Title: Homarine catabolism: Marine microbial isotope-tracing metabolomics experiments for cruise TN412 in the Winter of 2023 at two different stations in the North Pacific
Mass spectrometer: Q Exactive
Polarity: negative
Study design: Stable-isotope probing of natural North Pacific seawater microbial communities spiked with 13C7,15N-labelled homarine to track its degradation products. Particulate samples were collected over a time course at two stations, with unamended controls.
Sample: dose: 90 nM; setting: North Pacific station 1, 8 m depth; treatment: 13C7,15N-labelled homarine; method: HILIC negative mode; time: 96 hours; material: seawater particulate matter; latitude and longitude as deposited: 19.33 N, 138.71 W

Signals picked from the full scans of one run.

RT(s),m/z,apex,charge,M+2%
306,214.080,1.4e5,-,-
307,114.935,7.6e4,-,-
307,205.073,6.1e4,-,-
307,178.073,5.7e4,-,-
307,185.046,5.0e4,-,-
307,215.094,4.7e4,-,-
308,66.017,5.5e4,-,-
308,187.081,5.0e4,-,-
308,212.017,4.6e4,-,-
309,251.105,5.9e4,-,-
310,184.007,5.1e4,-,-
311,135.043,1.4e5,-,-
313,95.975,5.6e4,-,-
313,231.100,5.0e4,-,-
313,152.082,4.9e4,-,-
314,239.140,5.5e4,-,-
315,213.074,1.2e5,-,-
315,61.027,7.1e4,-,-
315,185.046,5.2e4,-,-
315,170.072,5.0e4,-,-
317,151.062,1.3e5,-,-
317,159.030,6.0e4,-,-
317,158.055,5.4e4,-,-
317,182.047,4.9e4,-,-
318,103.029,4.9e4,-,-
320,214.081,1.1e5,-,-
320,115.039,8.6e4,-,-
320,206.046,5.5e4,-,-
321,93.000,3.1e5,-,-
321,164.057,7.3e4,-,-
321,74.990,7.0e4,-,-
321,224.094,4.7e4,-,-
321,116.034,4.6e4,-,-
322,61.027,6.0e4,-,-
322,172.957,5.1e4,-,-
324,121.029,7.2e4,-,-
324,337.906,4.8e4,-,-
327,197.083,5.8e4,-,-
327,119.043,4.6e4,-,-
329,215.105,6.1e4,-,-
329,148.070,6.0e4,-,-
329,176.094,6.0e4,-,-
329,187.081,5.7e4,-,-
329,126.066,4.8e4,-,-
329,224.094,4.8e4,-,-
331,166.062,8.9e4,-,-
331,71.013,6.0e4,-,-
331,179.057,5.7e4,-,-
331,158.055,5.5e4,-,-
331,215.094,5.0e4,-,-
331,132.039,4.7e4,-,-
331,257.116,4.7e4,-,-
332,217.119,8.2e4,-,-
332,171.138,4.6e4,-,-
334,72.992,6.6e4,-,-
334,134.054,5.0e4,-,-
334,82.048,4.9e4,-,-
336,61.004,9.3e4,-,-
339,61.027,5.8e4,-,-
340,172.957,5.4e4,-,-
341,180.077,5.3e4,-,-
346,83.043,5.1e4,-,-
346,122.054,5.0e4,-,-
346,64.005,4.8e4,-,-
348,96.044,6.5e4,-,-
348,137.054,5.9e4,-,-
348,131.061,5.3e4,-,-
349,239.140,6.3e4,-,-
349,215.010,5.1e4,-,-
349,146.024,5.6e4,-,-
350,156.056,1.5e5,-,-
350,120.019,1.0e5,-,-
350,241.085,7.0e4,-,-
350,199.062,5.8e4,-,-
350,224.094,5.7e4,-,-
351,183.067,1.5e5,-,-
351,97.003,6.1e4,-,-
352,159.030,5.0e4,-,-
354,61.001,3.2e5,-,-
354,207.066,8.3e4,-,-
354,154.087,6.7e4,-,-
355,214.082,1.2e5,-,-
355,337.907,4.6e4,-,-
356,61.027,7.1e4,-,-
356,66.017,5.2e4,-,-
359,91.021,1.5e5,-,-
359,116.034,5.0e4,-,-
360,152.038,4.5e4,-,-
360,61.001,2.7e5,-,-
360,61.017,2.2e5,-,-
360,273.077,1.3e5,-,-
360,134.059,1.0e5,-,-
360,119.035,9.6e4,-,-
360,146.046,8.9e4,-,-
360,147.030,8.4e4,-,-
360,151.070,6.9e4,-,-
360,164.065,6.2e4,-,-
360,120.043,4.9e4,-,-
360,182.047,4.7e4,-,-
360,171.138,4.5e4,-,-
